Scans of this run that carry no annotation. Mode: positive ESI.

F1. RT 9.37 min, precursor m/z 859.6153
116.9662 = 37
184.0726 = 57
195.0362 = 696
430.3804 = 36
445.3590 = 37
468.3568 = 33
599.4948 = 39
600.5015 = 172
665.6399 = 33
680.6287 = 52
764.5135 = 64
794.5617 = 41
799.6326 = 50
859.6109 = 1000

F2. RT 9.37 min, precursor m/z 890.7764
261.2207 = 58
573.4843 = 177
575.4965 = 48
576.5045 = 24
577.5153 = 236
590.4847 = 22
593.5063 = 32
599.5002 = 250
617.5062 = 44
680.6252 = 25
837.7284 = 63
855.7391 = 1000
873.7457 = 27
890.7685 = 924

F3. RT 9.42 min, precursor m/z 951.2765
59.0643 = 72
195.0324 = 6
411.0487 = 15
680.6201 = 12
781.6378 = 8
835.6788 = 40
880.7456 = 18
897.7123 = 14
951.2769 = 1000

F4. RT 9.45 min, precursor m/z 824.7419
184.0745 = 64
264.2682 = 148
479.4069 = 70
502.4919 = 136
551.4062 = 36
551.4916 = 28
569.4526 = 55
623.4993 = 48
641.6097 = 38
681.6027 = 28
681.6298 = 35
765.5858 = 90
806.7300 = 654
824.7341 = 1000

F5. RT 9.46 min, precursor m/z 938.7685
309.2206 = 66
575.4877 = 100
577.5194 = 1000
593.4485 = 318
601.5063 = 63
619.4662 = 146
647.5119 = 253
665.5004 = 85
853.6432 = 78
853.6644 = 84
880.7066 = 320
903.7397 = 977
921.6667 = 155
921.7385 = 219

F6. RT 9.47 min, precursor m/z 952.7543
184.0753 = 27
429.3748 = 55
430.3670 = 31
591.5536 = 24
758.5706 = 219
782.5718 = 25
845.5494 = 48
857.7322 = 30
867.5398 = 36
867.6378 = 28
875.6007 = 26
892.6270 = 31
917.7511 = 31
952.7664 = 1000

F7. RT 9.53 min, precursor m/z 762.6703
100.1127 = 54
184.0733 = 151
369.3523 = 57
463.3748 = 40
465.3930 = 54
489.3927 = 64
491.4072 = 28
551.4974 = 31
575.4982 = 106
577.5168 = 44
603.5336 = 33
680.6132 = 103
727.6469 = 44
762.6636 = 1000

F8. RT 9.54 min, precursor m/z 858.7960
195.0359 = 214
545.4543 = 59
547.4696 = 946
549.4844 = 1000
571.4703 = 81
573.4850 = 137
575.4993 = 368
599.5004 = 284
601.5170 = 78
627.5337 = 61
763.5034 = 67
793.5519 = 61
841.6878 = 412
858.7910 = 790

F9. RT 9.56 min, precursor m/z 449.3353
59.0632 = 939
116.9736 = 43
195.0389 = 203
197.0410 = 74
255.0993 = 63
419.3050 = 122
449.3370 = 1000

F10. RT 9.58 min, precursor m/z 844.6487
59.0643 = 16
184.0712 = 112
430.3760 = 30
538.4971 = 13
541.5176 = 13
547.4636 = 20
659.6058 = 26
680.6163 = 30
784.4762 = 12
786.5978 = 354
809.7392 = 49
827.6729 = 94
827.7640 = 137
844.6478 = 1000

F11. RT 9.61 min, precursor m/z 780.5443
184.0727 = 61
221.0464 = 16
222.0433 = 16
223.0530 = 13
463.3114 = 14
474.3218 = 17
492.3495 = 15
575.5110 = 17
597.4840 = 81
721.4478 = 16
721.4767 = 69
745.6219 = 115
763.6169 = 34
780.5461 = 1000

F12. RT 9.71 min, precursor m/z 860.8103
313.2734 = 22
547.4678 = 30
549.4839 = 1000
573.4825 = 116
575.5001 = 422
577.5112 = 37
587.4642 = 46
589.4813 = 22
601.5162 = 119
603.5317 = 53
825.6934 = 20
843.6982 = 210
860.8115 = 80

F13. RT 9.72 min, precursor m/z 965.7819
165.0890 = 37
289.2848 = 46
427.3564 = 39
429.3721 = 1000
430.3878 = 55
445.3651 = 757
503.4229 = 110
637.4835 = 79
671.4812 = 123
795.6428 = 53
883.6859 = 65
889.7339 = 45
907.7407 = 86
948.7350 = 50

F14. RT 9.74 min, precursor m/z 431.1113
116.9682 = 137
134.9780 = 23
167.0713 = 23
195.0354 = 635
237.0820 = 1000
431.1090 = 103

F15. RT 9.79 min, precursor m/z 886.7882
573.4822 = 30
575.4989 = 1000
577.5154 = 178
589.4779 = 23
599.4984 = 21
601.5148 = 34
603.5302 = 24
613.4767 = 54
869.7166 = 249

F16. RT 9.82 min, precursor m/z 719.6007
59.0634 = 164
184.0741 = 60
286.2195 = 21
550.6096 = 133
550.6389 = 118
702.5816 = 67
702.7079 = 17
719.5992 = 1000

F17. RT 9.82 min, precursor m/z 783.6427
184.0728 = 1000
185.0767 = 173
479.4044 = 59
578.5131 = 51
600.4916 = 44
600.5135 = 87
600.5737 = 79
724.4855 = 48
724.4995 = 62
781.0768 = 60
781.1256 = 80
781.2222 = 90

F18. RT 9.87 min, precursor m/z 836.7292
59.0627 = 22
184.0737 = 25
313.2694 = 37
521.4558 = 36
523.4692 = 132
549.4828 = 477
551.4982 = 515
563.4641 = 56
575.4971 = 54
577.5105 = 1000
605.5461 = 68
777.5817 = 55
818.7936 = 23
819.7127 = 75

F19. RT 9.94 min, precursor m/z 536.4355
119.0847 = 61
147.0667 = 95
157.1025 = 49
177.1669 = 70
241.1933 = 51
281.0510 = 189
321.2604 = 59
346.2612 = 97
415.0435 = 100
429.3541 = 54
444.3750 = 366
503.0822 = 73
519.1427 = 112
536.4355 = 1000

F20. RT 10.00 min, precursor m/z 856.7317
221.1895 = 34
337.2733 = 20
535.4699 = 51
557.4540 = 83
559.4698 = 112
561.4832 = 45
573.4819 = 27
597.4817 = 28
599.4999 = 167
601.5144 = 947
821.6983 = 20
838.7908 = 43
839.7061 = 138
856.7298 = 1000

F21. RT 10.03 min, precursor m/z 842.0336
184.0759 = 717
217.0235 = 427
411.0326 = 559
543.4265 = 338
575.4938 = 800
577.5079 = 418
578.5067 = 419
603.5217 = 356
742.9980 = 514
783.5552 = 713
784.5869 = 325
824.5604 = 625
824.7225 = 417
824.7660 = 1000

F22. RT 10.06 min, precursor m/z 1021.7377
116.9673 = 40
195.0356 = 839
675.5306 = 44
676.5308 = 54
700.5424 = 27
871.7505 = 20
875.7045 = 47
876.7169 = 60
900.7063 = 30
901.7338 = 33
963.7585 = 27
977.6889 = 23
1004.7635 = 34
1021.7360 = 1000

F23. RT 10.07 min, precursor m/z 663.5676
135.1217 = 63
147.1128 = 51
175.1431 = 37
177.1639 = 31
203.1766 = 53
229.1955 = 41
295.2259 = 76
369.3485 = 1000
383.1335 = 36
495.2567 = 196
551.3032 = 77
551.3303 = 106
607.3852 = 331
663.5638 = 602

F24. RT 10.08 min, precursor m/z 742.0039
467.4039 = 8
468.3969 = 21
524.4656 = 5
576.8458 = 15
577.8492 = 246
659.9259 = 136
706.6661 = 14
739.6163 = 6
742.0007 = 1000

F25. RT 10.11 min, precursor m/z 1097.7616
116.9682 = 39
195.0353 = 932
902.7236 = 52
903.7250 = 161
1097.7581 = 1000

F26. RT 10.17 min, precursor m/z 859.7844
559.4665 = 172
560.4703 = 324
561.4834 = 521
562.4867 = 902
564.5027 = 275
574.4868 = 290
576.5049 = 176
588.5009 = 196
599.4985 = 259
600.5025 = 561
601.5151 = 423
602.5174 = 1000
604.5326 = 357
842.7239 = 527

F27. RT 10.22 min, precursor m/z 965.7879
59.0634 = 61
429.3707 = 485
430.3784 = 230
445.3656 = 138
446.3771 = 14
488.4311 = 284
503.4184 = 46
504.4255 = 43
965.7916 = 1000

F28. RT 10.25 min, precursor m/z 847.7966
547.4689 = 325
548.4721 = 562
549.4841 = 614
550.4865 = 958
551.4993 = 109
552.5032 = 196
573.4839 = 582
574.4871 = 1000
575.4991 = 503
576.5019 = 921
578.5186 = 130
601.5149 = 200
602.5182 = 493
830.7263 = 308

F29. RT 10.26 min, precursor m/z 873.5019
263.2361 = 85
573.4832 = 349
574.4870 = 428
575.4971 = 1000
576.5002 = 851
577.5135 = 164
578.5173 = 219
599.4977 = 775
600.5012 = 775
601.5150 = 255
602.5168 = 369
838.7300 = 102
855.7370 = 108
856.7385 = 739

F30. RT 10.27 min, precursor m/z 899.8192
263.2363 = 59
265.2517 = 28
337.2732 = 32
339.2881 = 36
576.5025 = 27
599.4989 = 609
600.5020 = 849
601.5140 = 758
602.5167 = 1000
603.5318 = 83
604.5336 = 165
864.7443 = 95
882.7547 = 818
896.8867 = 60

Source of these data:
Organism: Homo sapiens
This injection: material: fasted plasma; clinical group: healthy control; method: positive mode QTOF
Dataset: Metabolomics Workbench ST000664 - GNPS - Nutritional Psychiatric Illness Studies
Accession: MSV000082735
